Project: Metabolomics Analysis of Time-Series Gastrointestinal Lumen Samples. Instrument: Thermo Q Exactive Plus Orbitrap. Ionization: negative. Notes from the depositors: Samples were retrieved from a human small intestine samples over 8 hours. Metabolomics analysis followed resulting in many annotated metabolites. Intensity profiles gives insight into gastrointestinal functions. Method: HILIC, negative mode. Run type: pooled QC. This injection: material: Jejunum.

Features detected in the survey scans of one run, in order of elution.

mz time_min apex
179.8391 6.82 9.3e4
660.3409 6.83 6.3e5
205.8384 6.83 3.4e5
207.8355 6.83 2.8e5
493.1450 6.83 2.7e5
265.1315 6.83 2.2e5
219.8442 6.83 2.1e5
327.1339 6.83 1.9e5
256.8209 6.83 1.8e5
116.0023 6.83 1.8e5
152.8821 6.83 1.7e5
351.0379 6.83 1.7e5
258.8179 6.83 1.7e5
150.8850 6.83 1.6e5
253.8257 6.83 1.5e5
515.1178 6.83 1.3e5
343.0425 6.83 1.2e5
403.0786 6.83 1.1e5
117.9993 6.83 9.9e4
209.8325 6.83 9.5e4
338.0952 6.83 8.9e4
164.8378 6.83 7.0e5
153.8670 6.83 5.6e5
166.8341 6.83 3.8e5
509.2737 6.83 3.8e5
161.8407 6.83 3.3e5
511.2899 6.83 3.2e5
159.8436 6.83 2.8e5
448.3053 6.83 2.7e5
158.8452 6.83 2.5e5
96.9205 6.83 2.3e5
402.1207 6.83 2.1e5
608.3426 6.83 1.8e5
545.2507 6.83 1.5e5
142.0242 6.83 1.5e5
96.9680 6.83 1.4e5
170.8317 6.83 1.4e5
168.8307 6.83 1.3e5
289.0558 6.83 1.3e5
108.9003 6.83 1.2e5
366.1443 6.83 9.6e4
353.0869 6.83 8.7e4
210.9300 6.84 7.1e5
70.9445 6.84 5.4e5
100.9320 6.84 4.6e5
72.9415 6.84 4.2e5
187.0364 6.84 3.9e5
155.8640 6.84 3.2e5
191.0547 6.84 2.0e5
286.9109 6.84 1.8e5
209.9328 6.84 1.4e5
212.9262 6.84 1.4e5
288.9074 6.84 1.2e5
268.9005 6.84 1.1e5
232.9236 6.84 8.8e4
136.8900 6.85 3.2e5
172.9564 6.85 2.8e5
236.9284 6.85 2.5e5
330.9178 6.85 2.5e5
194.9045 6.85 1.5e5
312.9072 6.85 1.5e5
191.8150 6.85 1.4e5
276.9768 6.85 1.2e5
135.8931 6.85 1.1e5
332.9145 6.85 9.0e4
300.1917 6.85 1.1e5
258.9200 6.85 9.6e4
252.9405 6.85 9.0e4
480.2950 6.87 8.7e4
293.1497 6.87 5.5e5
82.9703 6.87 2.0e5
82.9525 6.87 1.8e5
329.1262 6.87 1.2e5
132.9218 6.87 1.1e5
80.9733 6.88 4.5e5
198.9529 6.89 1.7e5
314.6430 6.89 9.7e4
82.9525 6.90 3.2e5
84.9496 6.90 1.1e5
254.0660 6.90 2.5e5
265.1315 6.90 2.3e5
286.9109 6.90 2.2e5
209.9328 6.90 1.6e5
194.9045 6.90 1.6e5
212.9261 6.90 1.4e5
277.1217 6.90 1.0e5
610.3576 6.90 1.0e5
268.9004 6.90 9.1e4
232.9236 6.90 9.1e4
117.0175 6.90 8.8e4
96.9585 6.90 8.7e4
132.8662 6.91 7.0e5
153.8670 6.91 5.4e5
155.8640 6.91 3.6e5
72.9415 6.91 3.4e5
161.8407 6.91 3.1e5
288.9075 6.91 1.6e5
168.8307 6.91 1.3e5
154.8485 6.91 1.0e5
503.1908 6.91 1.0e5
521.3213 6.91 9.7e4
275.0344 6.91 9.6e4
567.3156 6.91 9.1e4
334.1164 6.92 6.7e5
464.3001 6.92 6.5e5
162.8407 6.92 5.3e5
298.1397 6.92 4.5e5
337.0918 6.92 3.2e5
166.8342 6.92 3.1e5
219.8442 6.92 2.7e5
96.9205 6.92 2.7e5
448.3054 6.92 2.3e5
258.8179 6.92 2.3e5
159.8436 6.92 2.2e5
495.2222 6.92 1.9e5
261.8122 6.92 1.7e5
167.8353 6.92 1.5e5
370.1525 6.92 1.3e5
213.8784 6.92 1.2e5
343.0425 6.92 1.2e5
315.8322 6.92 1.1e5
156.8457 6.92 1.1e5
366.1787 6.92 1.1e5
334.1762 6.92 1.0e5
289.0559 6.92 1.0e5
172.8286 6.92 1.0e5
507.1605 6.92 9.8e4
256.8209 6.93 2.4e5
253.8258 6.93 2.2e5
116.0023 6.93 2.1e5
391.1967 6.93 1.8e5
221.8412 6.93 1.7e5
152.8821 6.93 1.6e5
169.8325 6.93 1.6e5
170.8317 6.93 1.6e5
330.2022 6.93 1.5e5
117.9993 6.93 1.4e5
119.9059 6.93 8.7e4
448.1598 6.93 5.6e5
191.0547 6.93 2.2e5
525.2687 6.93 1.9e5
209.8325 6.93 1.7e5
150.8851 6.93 1.6e5
364.1868 6.93 1.6e5
515.1179 6.93 1.3e5
439.0071 6.93 9.6e4
205.8384 6.94 5.7e5
207.8354 6.94 5.5e5
221.9016 6.94 4.6e5
70.9445 6.94 3.7e5
174.8380 6.94 1.8e5
179.8390 6.94 1.6e5
223.8988 6.94 1.6e5
353.0869 6.94 1.5e5
181.8360 6.94 1.5e5
125.8715 6.94 1.4e5
357.2132 6.94 1.3e5
504.2218 6.94 9.0e4
127.8685 6.94 8.7e4
193.8142 6.95 3.0e5
172.8409 6.95 1.8e5
371.0738 6.95 1.4e5
369.1765 6.95 1.1e5
134.8932 6.95 6.0e5
116.9269 6.95 2.6e5
177.9115 6.95 1.6e5
405.1533 6.95 9.3e4
132.8662 6.96 5.4e5
297.8679 6.96 1.1e5
261.8914 6.97 2.0e5
263.8884 6.97 1.4e5
299.8650 6.97 1.2e5
668.3169 6.97 1.1e5
123.9004 6.97 9.8e4
261.1233 6.97 4.4e5
342.1657 6.97 2.4e5
124.9897 6.97 1.6e5
182.0305 6.98 6.9e5
291.0855 6.98 5.4e5
261.0403 6.98 2.2e5
138.0180 6.98 1.1e5
378.1425 6.98 1.0e5
116.0238 6.98 9.6e4
139.0245 6.98 8.9e4
211.1316 6.99 5.6e5
334.1164 6.99 3.7e5
298.1397 6.99 2.2e5
210.1253 6.99 1.5e5
269.0906 6.99 1.0e5
112.9840 7.00 2.4e5
191.0183 7.00 2.2e5
82.9525 7.00 2.1e5
75.0072 7.00 1.3e5
187.9404 7.00 5.0e5
226.9952 7.00 4.7e5
100.9320 7.00 4.0e5
116.9269 7.00 3.5e5
357.2132 7.00 2.4e5
161.0440 7.00 1.9e5
393.1897 7.00 1.8e5
